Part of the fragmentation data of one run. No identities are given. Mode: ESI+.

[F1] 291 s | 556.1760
# Product m/z,I(rel)
131.084,17
176.059,10
182.128,9
183.047,20
205.106,10
207.033,17
223.063,100
225.058,14
244.956,13
281.051,50
297.084,32
299.075,13
355.067,46
355.814,11
356.069,19
371.101,54
371.226,12
505.094,9

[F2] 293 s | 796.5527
# Product m/z,I(rel)
87.100,4
177.162,12
184.071,30
351.161,14
413.271,24
527.322,15
638.489,10
657.147,11
713.468,12
714.470,7
737.453,7
778.528,27
779.497,8
796.547,100

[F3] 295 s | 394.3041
# Product m/z,I(rel)
83.086,5
149.021,14
150.025,6
151.028,19
195.122,25
377.329,3
394.302,100

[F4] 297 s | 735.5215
# Product m/z,I(rel)
140.068,22
147.114,5
178.088,5
223.111,1
241.116,17
242.123,4
305.134,25
377.329,2
378.154,6
425.243,9
433.066,7
435.151,11
482.308,3
678.418,9
735.514,100

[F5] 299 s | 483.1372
# Product m/z,I(rel)
98.054,13
133.085,11
171.138,4
202.115,8
227.084,6
327.196,5
351.167,6
360.072,4
377.083,6
395.195,4
401.084,4
412.307,4
483.134,100

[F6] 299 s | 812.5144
# Product m/z,I(rel)
184.073,100
185.076,8
557.198,4
582.419,4
671.504,3
731.133,7
731.174,4
731.310,7
752.120,7
753.133,6
753.468,13
778.543,6
812.523,21

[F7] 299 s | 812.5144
# Product m/z,I(rel)
184.076,15
544.285,9
671.495,9
689.493,6
717.773,25
752.127,12
753.443,12
770.937,4
776.517,6
778.541,9
794.491,7
812.513,100

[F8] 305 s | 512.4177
# Product m/z,I(rel)
89.060,53
237.076,34
327.196,78
451.351,100
467.441,63
495.388,30

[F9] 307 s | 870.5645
# Product m/z,I(rel)
184.073,20
386.277,25
387.284,6
427.151,7
549.412,13
560.356,9
667.514,12
811.487,11
819.456,3
835.228,4
840.576,8
870.565,100

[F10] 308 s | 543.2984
# Product m/z,I(rel)
126.141,8
143.016,16
149.056,6
192.117,3
271.315,8
297.217,7
471.343,4
484.247,2
525.896,6
543.292,100

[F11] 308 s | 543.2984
# Product m/z,I(rel)
138.063,94
148.119,58
329.188,37
401.095,22
477.358,100
479.320,22
497.441,58
509.431,95

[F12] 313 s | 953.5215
# Product m/z,I(rel)
639.133,20
681.804,11
688.401,12
693.486,16
776.828,9
871.552,14
953.513,100

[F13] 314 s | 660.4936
# Product m/z,I(rel)
60.055,27
89.058,29
89.985,15
117.091,32
135.006,23
175.094,54
241.191,32
309.185,27
329.305,32
371.207,12
519.402,24
551.020,43
607.411,17
625.491,39
629.437,21
643.475,18
644.471,19
660.488,100

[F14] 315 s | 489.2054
# Product m/z,I(rel)
73.046,30
179.063,74
281.046,40
329.192,35
347.335,19
349.287,11
357.126,58
377.189,13
415.259,11
428.355,42
453.225,84
453.350,81
489.200,100

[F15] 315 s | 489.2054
# Product m/z,I(rel)
69.073,2
85.102,6
139.067,5
193.086,4
259.167,6
328.259,5
400.989,5
429.089,10
453.217,19
489.201,100

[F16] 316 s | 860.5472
# Product m/z,I(rel)
184.077,44
437.231,21
442.300,52
590.391,22
594.325,30
659.464,29
675.365,39
675.514,34
677.478,42
693.375,34
693.434,22
734.436,65
736.027,24
801.470,77
801.504,32
802.044,28
802.468,22
860.539,100

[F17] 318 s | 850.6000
# Product m/z,I(rel)
184.074,33
217.197,11
285.224,1
311.298,5
385.274,8
387.285,4
850.593,100

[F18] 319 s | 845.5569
# Product m/z,I(rel)
81.069,9
153.088,15
164.020,12
166.050,28
367.264,5
662.482,12
769.670,27
786.472,31
845.549,100

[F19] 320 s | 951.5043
# Product m/z,I(rel)
85.065,4
186.137,14
286.989,28
655.417,3
673.519,11
674.521,10
951.497,100

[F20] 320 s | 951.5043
# Product m/z,I(rel)
203.125,8
283.268,7
286.989,19
310.281,15
673.517,15
674.518,17
783.504,9
877.473,3
951.494,100

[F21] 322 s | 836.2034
# Product m/z,I(rel)
89.055,39
223.064,56
297.081,26
341.022,15
355.070,38
371.102,100
417.034,12
429.090,56
445.115,45
549.680,23
563.076,15
579.104,60
637.091,15
651.531,41
653.117,14
695.481,32
785.127,34
801.159,18

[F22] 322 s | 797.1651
# Product m/z,I(rel)
86.095,6
146.983,2
184.072,27
552.777,4
613.477,5
624.046,8
715.475,2
737.454,7
778.534,3
797.161,100

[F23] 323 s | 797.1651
# Product m/z,I(rel)
185.068,4
272.242,3
353.041,3
397.175,3
409.195,1
440.126,3
480.036,2
488.281,2
667.407,9
738.487,3
778.541,11
779.550,8
797.160,100

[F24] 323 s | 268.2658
# Product m/z,I(rel)
104.993,29
121.097,37
131.086,14
188.160,5
268.262,100

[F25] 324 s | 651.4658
# Product m/z,I(rel)
73.046,82
81.070,100
184.074,74
220.081,43
265.255,29
279.234,21
311.178,42
340.288,21
342.010,47
343.170,39
352.124,66
414.284,46
591.308,45
615.498,36
633.507,72

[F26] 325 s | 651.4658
# Product m/z,I(rel)
81.068,8
184.063,8
187.148,7
319.222,18
337.118,7
338.224,12
369.257,13
377.307,10
395.276,9
427.091,11
633.514,12
634.506,10
651.461,100

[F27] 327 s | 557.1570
# Product m/z,I(rel)
87.043,35
89.058,19
133.084,8
147.122,3
149.132,7
160.096,7
226.062,3
267.997,8
285.037,12
285.060,7
318.252,5
371.222,11
557.155,100

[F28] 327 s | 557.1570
# Product m/z,I(rel)
81.033,9
219.123,4
221.140,7
225.061,8
284.052,4
327.196,14
357.075,5
358.076,10
360.075,8
401.218,6
497.287,8
557.151,100

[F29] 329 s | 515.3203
# Product m/z,I(rel)
98.059,6
127.111,26
151.033,9
261.255,9
349.120,10
417.371,16
441.249,4
455.342,7
487.322,32
488.322,14
515.318,100

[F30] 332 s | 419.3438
# Product m/z,I(rel)
71.085,25
149.022,100
150.025,4
153.054,64
191.103,5
191.149,3
193.154,4
293.195,6
419.349,10

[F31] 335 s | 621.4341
# Product m/z,I(rel)
64.977,66
100.112,92
104.105,100
145.098,37
165.089,82
269.139,60
282.047,38
313.273,16
335.256,56
361.126,9
402.979,97
489.187,45
525.891,17
559.464,43
586.440,43
587.456,32

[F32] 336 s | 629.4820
# Product m/z,I(rel)
149.131,9
151.069,5
188.155,4
198.193,6
199.147,3
281.060,2
313.273,11
315.151,11
319.227,6
335.263,3
357.067,23
415.254,8
575.501,8
629.473,100

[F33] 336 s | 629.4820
# Product m/z,I(rel)
111.041,7
193.115,4
229.157,9
284.046,3
339.291,17
372.103,4
523.094,6
611.466,3
611.508,5
629.478,100

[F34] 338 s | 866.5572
# Product m/z,I(rel)
86.095,14
100.108,6
184.074,100
184.830,3
185.077,10
234.156,6
332.780,7
341.122,10
525.369,5
596.834,4
597.344,3
807.437,4
808.521,4
820.538,4
832.570,2
848.579,15

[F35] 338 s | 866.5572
# Product m/z,I(rel)
98.984,10
184.073,100
339.289,19
453.337,22
494.816,7
609.992,11
683.390,8
830.570,16
832.576,10
848.582,20
849.023,4
866.548,93

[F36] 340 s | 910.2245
# Product m/z,I(rel)
67.053,6
91.053,3
105.068,8
184.073,55
281.051,7
283.016,7
284.024,6
310.222,3
355.068,18
371.096,4
385.277,4
429.088,5
445.112,4
489.048,4
637.085,5
649.522,5
650.524,4
852.553,100

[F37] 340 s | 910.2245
# Product m/z,I(rel)
123.078,2
184.072,17
266.998,2
281.051,3
355.066,5
415.035,3
429.085,6
445.117,4
489.057,2
550.871,3
637.100,5
649.517,5
650.526,10
651.531,5
852.555,100
853.562,4
875.182,4
910.217,3

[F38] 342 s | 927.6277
# Product m/z,I(rel)
184.073,100
223.134,22
235.149,14
248.156,15
503.108,12
558.458,14
651.534,73
852.554,87
852.647,5
853.556,18

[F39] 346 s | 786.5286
# Product m/z,I(rel)
184.074,20
265.250,10
298.203,3
313.277,5
317.247,4
502.286,4
571.548,2
575.492,3
601.517,22
602.521,4
645.486,100
646.491,10
699.495,3
727.420,3
728.516,3
737.868,3
769.895,2
786.518,67

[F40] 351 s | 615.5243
# Product m/z,I(rel)
67.057,6
71.087,32
84.089,15
95.085,52
119.087,19
121.103,20
133.086,26
161.135,21
170.113,9
177.112,16
225.155,7
247.239,4
261.215,10
271.245,19
279.228,10
459.290,9
615.531,100

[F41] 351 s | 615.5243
# Product m/z,I(rel)
95.085,19
523.448,5
615.521,100

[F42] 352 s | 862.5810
# Product m/z,I(rel)
79.052,6
86.098,5
184.074,100
185.076,9
191.185,4
339.289,4
603.530,42
651.533,3
655.553,3
677.547,51
678.504,3
678.552,18
804.552,58
805.553,14

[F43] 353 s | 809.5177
# Product m/z,I(rel)
74.051,17
120.966,27
184.072,30
185.073,21
186.079,12
199.147,18
343.309,23
400.282,25
421.277,9
601.508,13
624.505,100
625.523,83
652.544,24
668.473,11
669.496,22
669.551,14
686.484,18
707.437,14

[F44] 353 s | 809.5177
# Product m/z,I(rel)
69.070,18
184.074,49
185.075,6
367.278,10
369.356,11
624.507,100
625.520,69
652.536,46
669.488,17
763.563,8
792.616,7

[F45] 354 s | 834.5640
# Product m/z,I(rel)
120.965,3
183.101,10
184.072,100
185.077,19
186.081,11
208.000,6
214.086,6
223.145,16
265.251,15
361.276,10
475.463,13
492.480,10
649.519,41
650.518,3
651.536,16
693.486,40
693.542,5

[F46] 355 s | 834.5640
# Product m/z,I(rel)
184.073,100
186.077,10
222.087,13
263.180,23
463.286,18
492.477,47
603.545,15
609.992,9
649.519,38
650.362,8
650.526,20
651.536,25
675.486,13
689.496,12
695.504,17
816.610,10

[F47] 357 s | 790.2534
# Product m/z,I(rel)
184.072,100
185.074,8
221.085,20
223.062,12
237.080,12
281.050,39
341.011,30
355.067,32
371.103,44
429.085,30
603.533,12
604.535,23
605.550,26
607.466,10
621.486,9
649.506,30
694.452,10
731.458,13

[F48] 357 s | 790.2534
# Product m/z,I(rel)
73.045,18
86.094,25
184.073,100
184.090,37
237.081,29
281.049,43
355.067,63
371.100,60
429.086,67
430.092,47
445.121,45
446.118,36
503.109,32
605.535,28
628.588,13
649.515,41
730.449,12
752.435,13

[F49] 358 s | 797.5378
# Product m/z,I(rel)
121.099,28
161.131,36
184.074,83
185.076,55
415.028,38
449.112,28
613.517,24
615.480,29
626.512,40
739.466,100
752.510,28

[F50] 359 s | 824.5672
# Product m/z,I(rel)
184.073,100
185.071,16
186.081,15
188.078,7
222.017,3
436.255,10
502.323,11
639.526,16
684.495,12
719.473,7
806.450,5
806.569,9

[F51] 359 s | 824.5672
# Product m/z,I(rel)
86.097,41
184.073,100
185.072,27
478.331,26
508.088,25
527.201,8
603.535,14
639.528,42
639.592,26
649.509,55
683.497,27
715.082,6
744.107,42
766.520,12
806.585,19

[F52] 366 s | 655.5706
# Product m/z,I(rel)
191.179,11
265.115,30
401.267,9
462.949,22
655.569,100

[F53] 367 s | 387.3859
# Product m/z,I(rel)
91.054,100
186.076,3
294.314,12
296.331,98
297.338,2

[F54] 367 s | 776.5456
# Product m/z,I(rel)
69.070,5
81.069,8
86.097,3
184.073,92
185.077,7
187.144,5
233.224,6
251.236,4
341.304,7
355.065,3
371.093,6
444.110,4
453.370,4
594.450,3
604.535,3
635.502,100
636.503,15
718.535,4

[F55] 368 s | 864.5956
# Product m/z,I(rel)
86.098,5
89.059,7
93.072,7
184.073,93
185.071,2
221.081,2
251.178,8
679.568,24
680.561,12
723.534,16
724.542,3
756.395,3
804.556,3
806.567,100
807.573,16

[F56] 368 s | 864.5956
# Product m/z,I(rel)
89.057,4
184.071,11
339.265,5
385.279,2
679.568,9
680.565,3
723.534,10
724.530,4
806.570,100
807.574,16
808.416,2
864.607,3

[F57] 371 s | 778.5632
# Product m/z,I(rel)
184.071,17
637.514,10
719.456,11
720.457,4
729.526,5
778.571,100

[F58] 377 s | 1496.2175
# Product m/z,I(rel)
184.076,65
705.587,4
706.598,13
732.553,100
733.550,19
734.475,3
738.634,6

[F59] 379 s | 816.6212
# Product m/z,I(rel)
67.054,4
71.074,13
91.056,6
93.069,8
143.088,7
147.119,5
159.117,5
173.131,4
184.074,52
185.075,4
265.270,4
334.307,3
506.329,3
631.568,8
633.509,12
675.534,100
676.542,20
758.571,31

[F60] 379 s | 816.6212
# Product m/z,I(rel)
124.998,7
184.071,22
227.177,7
637.048,6
675.534,100
676.536,18
676.804,6
758.568,59
759.573,7
798.643,4

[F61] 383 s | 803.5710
# Product m/z,I(rel)
148.983,30
184.071,52
373.095,22
413.404,40
662.771,30
663.534,100
744.462,39
753.600,29
771.509,39
775.586,34
776.591,80

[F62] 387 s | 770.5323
# Product m/z,I(rel)
161.124,31
164.010,8
184.074,50
185.076,26
203.174,15
329.267,9
487.228,10
626.518,15
627.528,15
628.518,16
629.470,12
629.530,100
727.450,36
757.552,32
757.608,23

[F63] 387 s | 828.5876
# Product m/z,I(rel)
184.074,100
185.077,6
210.185,23
563.070,3
810.676,11

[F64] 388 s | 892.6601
# Product m/z,I(rel)
184.073,58
281.048,20
341.015,5
355.068,30
362.727,7
834.544,6
834.601,100
835.604,10
835.669,13

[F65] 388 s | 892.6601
# Product m/z,I(rel)
184.076,15
355.068,18
356.061,5
415.034,7
445.119,21
503.109,13
577.128,16
834.603,100
835.609,14

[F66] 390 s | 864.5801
# Product m/z,I(rel)
184.072,18
723.493,28
782.562,54
783.568,12
864.575,100

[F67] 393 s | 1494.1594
# Product m/z,I(rel)
86.097,23
124.998,6
184.073,100
198.088,6
734.568,48
735.142,3
735.557,7
748.433,5
748.594,4
760.584,43
761.598,4
761.728,4
774.591,5

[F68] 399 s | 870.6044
# Product m/z,I(rel)
145.102,12
184.071,4
394.405,3
483.282,5
649.114,12
651.142,5
690.682,4
769.579,3
811.534,14
812.553,4
812.618,6
852.735,3
870.604,100

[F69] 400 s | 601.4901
# Product m/z,I(rel)
109.098,100
149.131,44
265.254,87

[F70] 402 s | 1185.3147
# Product m/z,I(rel)
207.032,18
221.042,5
221.084,47
281.051,47
282.049,9
295.103,19
296.095,6
296.261,4
341.015,14
355.069,58
429.088,100
430.094,8
489.050,3
503.108,16
563.070,2
651.138,7
782.562,10
828.546,5

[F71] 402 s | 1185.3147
# Product m/z,I(rel)
147.062,6
191.001,7
221.085,32
281.052,39
282.053,10
295.103,20
341.017,13
355.071,31
369.121,10
370.117,3
429.088,100
503.107,33
504.108,6
578.132,3
1185.315,10

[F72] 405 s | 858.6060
# Product m/z,I(rel)
184.072,15
608.105,5
653.549,6
799.529,8
803.285,2
852.597,13
858.608,100

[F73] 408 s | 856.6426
# Product m/z,I(rel)
184.072,12
489.052,5
708.222,4
797.505,9
798.596,5
856.635,100

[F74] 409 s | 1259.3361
# Product m/z,I(rel)
221.083,15
265.015,31
266.994,22
281.050,71
295.101,19
296.100,21
355.070,96
356.069,31
369.124,24
415.036,9
429.090,100
430.082,17
503.104,26
578.134,8
587.200,11
590.540,12
679.535,13
826.574,18

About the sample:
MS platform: 6560 Q-TOF LC/MS
Study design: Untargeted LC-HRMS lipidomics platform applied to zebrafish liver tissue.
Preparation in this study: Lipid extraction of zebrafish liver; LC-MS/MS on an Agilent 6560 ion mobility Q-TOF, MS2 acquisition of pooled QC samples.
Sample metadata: run type: pooled QC
Data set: Lipidomics of zebrafish liver tissues
